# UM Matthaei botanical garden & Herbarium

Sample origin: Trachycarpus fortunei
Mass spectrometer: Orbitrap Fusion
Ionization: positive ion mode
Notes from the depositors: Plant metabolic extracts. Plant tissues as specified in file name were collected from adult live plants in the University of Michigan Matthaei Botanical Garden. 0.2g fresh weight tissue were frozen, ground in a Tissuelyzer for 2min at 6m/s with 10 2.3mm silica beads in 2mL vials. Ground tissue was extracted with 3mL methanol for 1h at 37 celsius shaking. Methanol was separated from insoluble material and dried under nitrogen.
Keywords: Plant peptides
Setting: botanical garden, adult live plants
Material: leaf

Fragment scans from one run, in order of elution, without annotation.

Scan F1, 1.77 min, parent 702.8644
90.9771	8%
158.9641	14%
226.9513	100%
294.9399	5%
362.9260	19%
430.9143	5%

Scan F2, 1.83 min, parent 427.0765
110.9766	2%
158.9970	6%
162.9917	2%
170.9960	8%
177.0070	4%
182.9968	3%
189.0069	9%
201.0064	10%
207.0178	2%
213.0068	2%
219.0177	12%
231.0174	6%
237.0283	6%
243.0177	18%
247.0132	2%
261.0281	100%
265.0230	15%
273.0282	7%
279.0385	51%
283.0331	3%
291.0389	18%
309.0475	3%
321.0497	38%
321.0851	3%
333.0497	4%
351.0595	7%
381.0702	4%
399.0800	6%
427.0760	20%

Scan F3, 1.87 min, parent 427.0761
82.8731	3%
98.9762	3%
144.9812	3%
158.9969	5%
170.9966	9%
177.0072	4%
189.0068	9%
201.0076	12%
213.0078	2%
219.0170	10%
231.0165	4%
237.0281	6%
243.0181	19%
247.0130	3%
261.0281	100%
265.0244	12%
273.0286	8%
279.0385	47%
291.0381	19%
309.0496	2%
321.0493	34%
333.0504	4%
337.2744	4%
337.3107	4%
350.8253	2%
351.0616	6%
415.8245	2%
427.0762	18%

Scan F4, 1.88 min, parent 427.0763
92.0947	2%
98.9763	4%
158.9967	5%
161.0121	2%
170.9959	10%
177.0073	6%
182.9970	3%
189.0071	10%
201.0074	9%
207.0182	3%
219.0184	9%
235.0122	2%
237.0280	7%
243.0172	19%
244.2962	2%
247.0122	4%
261.0280	100%
265.0226	16%
273.0284	8%
279.0391	48%
283.0352	2%
291.0385	17%
309.0497	2%
321.0493	35%
333.0506	4%
351.0591	5%
381.0644	2%
399.0813	4%
427.0761	16%

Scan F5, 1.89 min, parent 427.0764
50.9035	2%
68.0354	2%
98.9762	4%
158.9982	3%
170.9965	9%
177.0076	4%
189.0073	11%
201.0072	8%
219.0186	12%
231.0181	5%
237.0276	10%
243.0174	14%
247.0112	5%
261.0281	100%
265.0214	16%
273.0285	10%
279.0384	54%
291.0380	18%
294.9967	3%
321.0497	35%
321.0854	4%
333.0502	6%
337.1946	3%
337.2317	8%
351.0600	9%
399.0862	5%
400.1535	3%
427.0750	18%

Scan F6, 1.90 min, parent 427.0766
89.0170	2%
109.9312	3%
158.9969	5%
170.9969	7%
177.0075	3%
189.0074	9%
201.0072	10%
219.0182	10%
226.8121	3%
237.0278	5%
243.0175	15%
261.0280	100%
261.0559	6%
265.0234	12%
273.0287	10%
279.0385	48%
291.0391	19%
321.0496	37%
321.0849	5%
337.2486	3%
337.2889	8%
351.0593	7%
363.3768	3%
365.0522	3%
399.0813	4%
427.0753	14%

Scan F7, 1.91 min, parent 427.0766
62.0131	3%
75.9380	3%
84.1206	3%
96.9357	3%
170.9966	9%
177.0077	5%
189.0071	10%
201.0069	14%
219.0175	10%
231.0167	6%
237.0282	6%
243.0183	17%
247.0130	4%
261.0283	100%
261.0558	7%
265.0226	16%
273.0275	8%
279.0388	53%
283.0305	4%
291.0390	21%
321.0497	40%
337.2720	7%
337.3112	10%
351.0579	6%
427.0779	24%

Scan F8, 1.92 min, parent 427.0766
59.9328	5%
82.1005	5%
126.0062	5%
158.9967	9%
159.0106	6%
170.9962	8%
182.9970	7%
189.0067	9%
201.0074	10%
219.0184	8%
243.0185	16%
261.0283	100%
265.0222	12%
273.0286	5%
279.0390	47%
291.0382	16%
295.0693	8%
318.7361	6%
321.0495	37%
337.2874	13%
337.3257	12%
427.0743	12%

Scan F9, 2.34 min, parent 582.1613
173.9604	7%
173.9975	12%
185.9614	15%
197.9981	14%
203.9716	7%
215.9717	31%
233.9821	100%
275.9922	12%
282.0137	6%
288.0288	8%
300.0288	25%
302.0443	35%
318.0380	23%
336.0529	5%
337.2544	9%
337.2897	12%
378.0219	23%
378.0660	5%
389.7838	5%

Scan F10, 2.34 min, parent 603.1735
219.0185	2%
303.0750	27%
321.0855	80%
339.0518	100%
357.0622	8%
567.1940	5%

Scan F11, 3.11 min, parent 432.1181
247.0489	7%
265.0592	56%
283.0701	11%
289.0592	13%
307.0699	100%
325.0817	5%
331.0700	14%
337.2277	3%
347.1010	3%
349.0808	35%
391.0920	6%
409.1017	2%

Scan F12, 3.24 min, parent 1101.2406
163.0395	12%
237.0085	4%
255.0172	3%
273.0276	3%
313.9269	3%
337.1862	4%
337.2231	7%
375.0387	5%
393.0489	17%
411.0587	20%
429.0704	39%
505.0685	4%
523.0760	6%
531.0922	3%
549.0898	5%
555.0790	14%
567.1064	4%
573.0911	12%
729.1340	27%
745.7575	4%
747.1437	100%
754.4238	3%
852.6709	3%
873.9844	3%
1073.3705	3%
